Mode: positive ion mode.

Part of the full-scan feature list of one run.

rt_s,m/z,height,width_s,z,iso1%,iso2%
1036,129.988,3.9e1,8,-,-,-
1036,401.949,2.8e1,4,-,-,-
1037,500.525,3.1e1,6,-,-,-
1037,498.494,6.3e1,6,-,-,-
1037,697.634,5.7e1,7,-,-,-
1037,529.436,4.4e1,4,-,-,-
1038,1077.263,8.3e1,8,1,87,-
1038,494.472,7.4e1,9,-,-,-
1038,144.987,9.1e1,6,-,-,-
1038,487.354,7.6e1,6,-,-,-
1039,498.898,7.3e1,4,-,-,-
1039,754.714,3.7e1,4,-,-,-
1039,510.502,8.8e1,4,-,-,-
1039,654.615,8.4e1,8,-,-,-
1039,144.984,8.2e1,7,-,-,-
1039,569.565,6.9e1,3,-,-,-
1039,763.512,5.7e1,4,-,-,-
1040,362.934,9.0e1,5,-,-,-
1040,655.592,7.2e1,2,-,-,-
1040,786.769,3.2e1,5,-,-,-
1040,149.932,2.4e1,8,-,-,-
1040,700.673,9.5e1,7,-,-,-
1040,659.616,9.3e1,4,-,-,-
1040,560.516,9.2e1,8,-,-,-
1040,597.589,8.9e1,6,-,-,-
1040,406.330,4.8e1,3,-,-,-
1040,800.773,2.4e1,5,-,-,-
1041,589.532,9.0e1,5,-,-,-
1041,938.758,3.0e1,6,-,-,-
1041,147.934,2.6e1,5,-,-,-
1041,909.792,2.2e1,4,-,-,-
1041,559.492,6.4e1,7,-,-,-
1041,545.481,5.9e1,3,-,-,-
1041,511.492,4.9e1,4,-,-,-
1041,746.750,4.7e1,4,-,-,-
1041,802.777,4.6e1,4,-,-,-
1041,530.472,4.4e1,4,-,-,-
1041,619.437,2.5e1,5,-,-,-
1042,702.672,9.6e1,4,-,-,-
1042,539.527,7.2e1,6,-,-,-
1042,809.831,3.4e1,7,-,-,-
1042,103.958,2.9e1,7,-,-,-
1042,532.480,6.0e1,5,-,-,-
1042,752.712,3.9e1,4,-,-,-
1042,1074.278,2.0e1,4,-,-,-
1043,714.694,7.0e1,5,-,-,-
1043,597.607,6.7e1,5,-,-,-
1043,529.403,2.5e1,3,-,-,-
1043,1006.769,2.2e1,4,-,-,-
1043,406.334,5.6e1,6,-,-,-
1043,738.688,5.0e1,5,-,-,-
1044,520.483,7.2e1,3,-,-,-
1044,506.463,6.2e1,4,-,-,-
1045,611.622,9.1e1,5,-,-,-
1045,718.706,8.5e1,4,-,-,-
1045,522.494,9.3e1,4,-,-,-
1045,1077.278,5.8e1,4,-,-,-
1045,544.478,5.4e1,10,-,-,-
1045,597.481,3.8e1,3,-,-,-
1045,695.489,3.0e1,5,-,-,-
1046,675.632,9.4e1,5,-,-,-
1046,683.626,7.0e1,5,-,-,-
1046,641.561,6.4e1,5,-,-,-
1046,712.656,6.3e1,3,-,-,-
1046,724.647,4.4e1,4,-,-,-
1046,466.446,3.3e1,4,-,-,-
1046,677.644,9.1e1,6,-,-,-
1047,573.511,7.3e1,4,-,-,-
1047,599.506,6.2e1,9,-,-,-
1047,504.450,4.4e1,3,-,-,-
1047,484.486,4.4e1,12,-,-,-
1047,906.818,3.7e1,2,-,-,-
1047,481.442,3.3e1,5,-,-,-
1047,657.595,9.2e1,14,-,-,-
1047,643.583,8.6e1,4,-,-,-
1047,539.532,8.3e1,3,-,-,-
1047,714.670,7.0e1,4,-,-,-
1048,877.682,7.3e1,7,-,-,-
1048,469.932,4.6e1,3,-,-,-
1048,764.749,2.9e1,3,-,-,-
1048,572.520,7.3e1,6,-,-,-
1048,1077.263,5.9e1,5,-,-,-
1048,765.764,2.7e1,3,-,-,-
1049,589.522,8.1e1,4,-,-,-
1049,561.500,7.5e1,8,-,-,-
1049,682.640,7.4e1,7,-,-,-
1049,625.623,6.6e1,5,-,-,-
1049,974.791,3.1e1,5,-,-,-
1049,773.795,2.3e1,5,-,-,-
1049,803.751,1.7e1,5,-,-,-
1049,659.612,9.3e1,5,-,-,-
1049,634.878,7.9e1,9,-,-,-
1049,696.679,7.5e1,4,-,-,-
1049,498.495,5.6e1,13,-,-,-
1050,537.509,7.8e1,17,-,-,-
1050,487.365,5.1e1,3,-,-,-
1050,802.788,4.3e1,6,-,-,-
1050,566.890,9.3e1,9,-,-,-
1050,586.525,7.3e1,6,-,-,-
1050,707.698,6.0e1,4,-,-,-
1050,511.497,5.5e1,7,-,-,-
1050,759.736,2.5e1,5,-,-,-
1051,706.683,8.9e1,4,-,-,-
1051,546.491,8.0e1,7,-,-,-
1051,627.569,8.0e1,5,-,-,-
1051,547.499,6.8e1,11,-,-,-
1051,497.475,3.9e1,4,-,-,-
1051,778.751,2.9e1,8,-,-,-
1051,508.474,8.0e1,6,-,-,-
1051,689.653,7.4e1,6,-,-,-
1051,545.476,6.1e1,6,-,-,-
1051,732.710,5.6e1,6,-,-,-
1051,464.419,3.3e1,8,-,-,-
1051,481.452,2.6e1,6,-,-,-
1052,583.573,8.5e1,3,-,-,-
1052,643.590,8.3e1,7,-,-,-
1052,573.502,7.6e1,6,-,-,-
1052,496.483,7.2e1,6,-,-,-
1052,559.490,6.6e1,6,-,-,-
1052,543.470,4.6e1,4,-,-,-
1052,556.460,3.3e1,4,-,-,-
1052,551.527,8.7e1,7,-,-,-
1052,669.622,7.6e1,6,-,-,-
1052,525.487,5.4e1,4,-,-,-
1052,129.993,4.9e1,9,-,-,-
1052,147.933,2.6e1,3,-,-,-
1052,742.475,2.2e1,4,-,-,-
1053,671.605,8.9e1,5,-,-,-
1053,520.492,6.9e1,4,-,-,-
1053,685.436,5.5e1,9,-,-,-
1053,758.735,3.9e1,5,-,-,-
1053,1093.252,3.7e1,5,-,-,-
1053,522.494,9.5e1,5,-,-,-
1053,565.550,8.1e1,5,-,-,-
1053,523.491,7.3e1,5,-,-,-
1053,506.476,5.7e1,4,-,-,-
1053,724.684,5.0e1,4,-,-,-
1054,684.639,8.4e1,7,-,-,-
1054,701.653,6.8e1,9,-,-,-
1054,512.509,6.2e1,6,-,-,-
1054,585.494,5.8e1,4,-,-,-
1054,454.427,3.7e1,5,-,-,-
1054,673.856,3.1e1,5,-,-,-
1054,503.419,2.7e1,5,-,-,-
1054,479.433,2.6e1,5,-,-,-
1054,698.647,9.3e1,3,-,-,-
1054,700.674,8.1e1,8,-,-,-
1054,673.641,8.0e1,4,-,-,-
1054,586.520,7.8e1,7,-,-,-
1054,523.498,6.8e1,7,-,-,-
1054,774.757,3.4e1,4,-,-,-
1055,770.835,9.4e1,5,-,-,-
1055,629.576,8.5e1,4,-,-,-
1055,705.644,6.8e1,4,-,-,-
1055,547.501,5.8e1,3,-,-,-
1055,541.535,5.5e1,6,-,-,-
1055,870.753,3.3e1,4,-,-,-
1056,601.537,7.8e1,3,-,-,-
1056,687.626,7.1e1,5,-,-,-
1056,406.328,4.5e1,5,-,-,-
1056,750.519,2.1e1,7,-,-,-
1056,129.989,3.8e1,7,-,-,-
1057,738.683,4.4e1,3,-,-,-
1057,614.554,7.3e1,4,-,-,-
1057,555.554,4.7e1,5,-,-,-
1058,605.909,4.7e1,5,-,-,-
1058,487.380,3.0e1,6,-,-,-
1059,1178.779,8.8e1,7,-,-,-
1059,573.508,6.2e1,3,-,-,-
1059,945.839,4.8e1,7,-,-,-
1059,1450.723,4.1e1,8,-,-,-
1059,657.588,7.1e1,5,-,-,-
1059,714.669,6.0e1,3,-,-,-
1059,1076.794,4.4e1,2,-,-,-
1059,1006.762,4.1e1,11,-,-,-
1059,1126.746,2.8e1,3,-,-,-
1060,641.564,7.7e1,5,-,-,-
1060,673.897,5.0e1,6,-,-,-
1061,628.579,8.8e1,6,-,-,-
1061,1246.748,7.5e1,6,-,-,-
1061,520.478,5.6e1,5,-,-,-
1061,760.780,4.1e1,5,-,-,-
1061,612.600,7.8e1,6,-,-,-
1061,698.656,7.0e1,7,-,-,-
1061,1314.760,6.5e1,6,-,-,-
1061,809.858,5.3e1,12,-,-,-
1062,745.644,2.8e1,8,-,-,-
1062,452.427,2.3e1,6,-,-,-
1062,688.654,9.5e1,5,-,-,-
1062,673.628,8.8e1,11,-,-,-
1062,531.445,4.9e1,3,-,-,-
1062,907.840,2.6e1,6,-,-,-
1063,645.588,9.2e1,6,-,-,-
1063,665.672,6.7e1,4,-,-,-
1063,557.473,4.4e1,5,-,-,-
1063,242.924,3.2e1,3,-,-,-
1063,585.499,5.3e1,5,-,-,-
1063,413.280,4.7e1,4,-,-,-
1063,753.709,1.9e1,5,-,-,-
1064,601.527,8.6e1,7,-,-,-
